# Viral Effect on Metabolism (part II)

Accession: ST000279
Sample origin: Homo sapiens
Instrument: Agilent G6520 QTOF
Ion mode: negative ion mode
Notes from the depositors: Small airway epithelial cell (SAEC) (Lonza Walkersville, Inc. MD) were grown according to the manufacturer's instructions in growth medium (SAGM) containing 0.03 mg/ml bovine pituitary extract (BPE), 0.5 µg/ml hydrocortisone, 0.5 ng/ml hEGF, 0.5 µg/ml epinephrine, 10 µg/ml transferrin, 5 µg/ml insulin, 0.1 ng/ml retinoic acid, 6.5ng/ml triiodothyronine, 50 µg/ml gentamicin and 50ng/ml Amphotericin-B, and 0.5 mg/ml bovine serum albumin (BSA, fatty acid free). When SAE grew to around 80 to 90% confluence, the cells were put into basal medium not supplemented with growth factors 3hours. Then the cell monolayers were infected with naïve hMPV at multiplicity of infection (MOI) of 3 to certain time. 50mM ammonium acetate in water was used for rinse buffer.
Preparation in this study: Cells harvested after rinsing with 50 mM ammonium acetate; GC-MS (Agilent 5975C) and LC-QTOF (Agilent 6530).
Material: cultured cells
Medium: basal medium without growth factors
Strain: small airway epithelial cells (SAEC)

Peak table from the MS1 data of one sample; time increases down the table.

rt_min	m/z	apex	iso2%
3.53	910.549	1.5e3	-
3.55	210.080	3.4e3	-
3.55	344.142	3.0e3	-
3.55	429.300	2.4e3	-
3.55	881.024	1.6e3	-
3.55	447.269	1.3e3	-
3.57	354.247	2.5e3	-
3.58	205.054	2.5e3	-
3.58	510.349	1.4e3	-
3.60	211.069	2.9e3	-
3.60	495.332	2.1e3	-
3.60	308.190	1.7e3	-
3.60	300.260	1.4e3	-
3.60	397.154	1.3e3	-
3.62	869.551	1.8e3	-
3.62	195.064	1.7e3	-
3.62	881.515	1.6e3	-
3.62	295.135	1.5e3	-
3.62	184.059	1.2e3	-
3.63	843.537	2.3e3	-
3.63	625.378	1.9e3	-
3.65	321.213	3.7e3	-
3.65	379.249	3.7e3	-
3.65	477.319	2.3e3	-
3.65	290.037	1.2e3	-
3.67	303.232	2.8e3	-
3.68	107.036	2.6e3	-
3.68	329.238	1.9e3	-
3.68	95.014	1.8e3	-
3.68	493.318	1.5e3	-
3.68	623.364	1.5e3	-
3.68	214.051	1.3e3	-
3.68	508.316	1.3e3	-
3.70	181.063	2.3e3	-
3.70	817.517	1.4e3	-
3.72	272.231	2.9e3	-
3.72	507.333	2.6e3	-
3.72	149.046	2.5e3	-
3.72	855.500	2.1e3	-
3.72	566.334	1.8e3	-
3.72	171.101	1.5e3	-
3.72	474.215	1.2e3	-
3.72	339.201	1.2e3	-
3.73	461.309	3.9e3	-
3.73	794.524	3.2e3	-
3.73	166.051	2.6e3	-
3.73	728.386	2.3e3	-
3.73	475.306	1.6e3	-
3.73	709.221	1.6e3	-
3.73	903.562	1.6e3	-
3.73	564.327	1.4e3	-
3.75	877.541	1.6e3	-
3.75	327.162	1.4e3	-
3.75	125.015	1.2e3	-
3.75	268.236	1.2e3	-
3.77	131.034	3.1e3	-
3.77	795.531	2.7e3	-
3.77	726.373	2.2e3	-
3.77	547.167	1.9e3	-
3.77	919.552	1.2e3	-
3.78	277.217	3.1e3	-
3.78	829.486	1.5e3	-
3.78	290.039	1.4e3	-
3.78	451.291	1.2e3	-
3.80	597.338	2.4e3	-
3.80	216.037	2.0e3	-
3.80	537.315	1.3e3	-
3.80	791.503	1.2e3	-
3.82	535.302	3.3e3	-
3.82	435.295	2.3e3	-
3.82	230.990	1.6e3	-
3.82	935.548	1.5e3	-
3.82	879.547	1.2e3	-
3.82	311.213	1.2e3	-
3.83	538.306	3.4e3	-
3.83	337.245	3.3e3	-
3.83	467.303	2.3e3	-
3.83	382.241	1.8e3	-
3.83	611.265	1.4e3	-
3.83	893.538	1.2e3	-
3.85	351.222	3.2e3	-
3.85	781.482	1.9e3	-
3.85	422.235	1.5e3	-
3.85	803.469	1.4e3	-
3.85	252.204	1.4e3	-
3.85	539.306	1.3e3	-
3.85	349.206	1.2e3	-
3.85	474.207	1.2e3	-
3.85	180.995	1.2e3	-
3.87	449.291	2.1e3	-
3.87	212.069	2.1e3	-
3.87	511.295	1.8e3	-
3.87	338.248	1.5e3	-
3.87	447.278	1.4e3	-
3.87	536.303	1.4e3	-
3.88	533.286	2.5e3	-
3.88	701.358	2.0e3	-
3.88	115.072	1.6e3	-
3.90	298.246	2.5e3	-
3.90	261.059	2.5e3	-
3.90	339.199	1.7e3	-
3.90	137.028	1.6e3	-
3.90	941.002	1.3e3	-
3.90	350.265	1.3e3	-
3.92	479.299	1.6e3	-
3.92	836.293	1.4e3	-
3.92	287.106	1.3e3	-
3.92	570.315	1.2e3	-
3.93	356.224	3.4e3	-
3.93	410.192	1.5e3	-
3.93	851.517	1.4e3	-
3.93	132.998	1.3e3	-
3.93	698.341	1.3e3	-
3.93	465.289	1.2e3	-
3.95	620.238	2.1e3	-
3.95	483.277	1.6e3	-
3.95	239.201	1.3e3	-
3.96	851.405	1.8e3	-
3.96	474.216	1.4e3	-
3.96	312.235	1.2e3	-
3.98	239.126	1.3e3	-
3.98	274.055	1.2e3	-
3.98	700.523	1.2e3	-
4.00	115.069	2.2e3	-
4.00	483.269	1.9e3	-
4.01	314.105	3.2e3	-
4.01	507.272	3.2e3	-
4.01	249.033	3.0e3	-
4.01	356.169	1.7e3	-
4.01	174.053	1.4e3	-
4.01	334.144	1.3e3	-
4.03	125.014	1.2e3	-
4.05	502.151	3.4e3	-
4.05	311.218	1.4e3	-
4.06	272.107	2.0e3	-
4.06	273.104	1.6e3	-
4.06	479.261	1.5e3	-
4.06	423.100	1.2e3	-
4.08	220.065	2.4e3	-
4.08	229.145	2.1e3	-
4.08	117.006	1.2e3	-
4.10	330.143	3.5e3	-
4.10	323.256	2.9e3	-
4.10	355.152	1.6e3	-
4.10	410.187	1.3e3	-
4.11	234.042	3.7e3	-
4.11	70.067	2.3e3	-
4.13	212.065	2.6e3	-
4.13	261.055	1.5e3	-
4.13	250.017	1.4e3	-
4.13	174.048	1.3e3	-
4.13	195.049	1.2e3	-
4.15	481.253	3.1e3	-
4.15	282.250	1.3e3	-
4.15	560.168	1.2e3	-
4.16	211.065	3.6e3	-
4.16	598.249	3.5e3	-
4.16	344.143	3.4e3	-
4.16	315.253	2.4e3	-
4.16	300.262	1.3e3	-
4.16	318.121	1.3e3	-
4.18	518.133	2.6e3	-
4.18	290.037	2.0e3	-
4.18	860.243	1.9e3	-
4.18	295.126	1.8e3	-
4.18	311.156	1.7e3	-
4.18	365.266	1.3e3	-
4.18	388.119	1.3e3	-
4.18	386.817	1.2e3	-
4.18	243.070	1.2e3	-
4.18	316.115	1.2e3	-
4.20	394.193	1.7e3	-
4.20	355.156	1.5e3	-
4.20	313.232	1.5e3	-
4.20	311.217	1.4e3	-
4.20	223.168	1.3e3	-
4.20	410.184	1.3e3	-
4.21	194.056	1.9e3	-
4.21	420.135	1.3e3	-
4.21	214.190	1.2e3	-
4.23	334.143	1.4e3	-
4.25	295.227	3.1e3	-
4.25	381.083	3.0e3	-
4.25	619.230	2.1e3	-
4.25	845.274	1.7e3	-
4.25	498.145	1.2e3	-
4.26	150.042	3.4e3	-
4.26	329.230	1.4e3	-
4.26	327.158	1.3e3	-
4.28	346.129	2.2e3	-
4.28	291.101	2.1e3	-
4.30	330.078	1.2e3	-
4.31	373.174	3.5e3	-
4.31	540.177	1.6e3	-
4.31	635.203	1.4e3	-
4.31	295.131	1.4e3	-
4.31	715.291	1.2e3	-
4.33	472.188	2.6e3	-
4.33	497.141	1.7e3	-
4.33	311.150	1.6e3	-
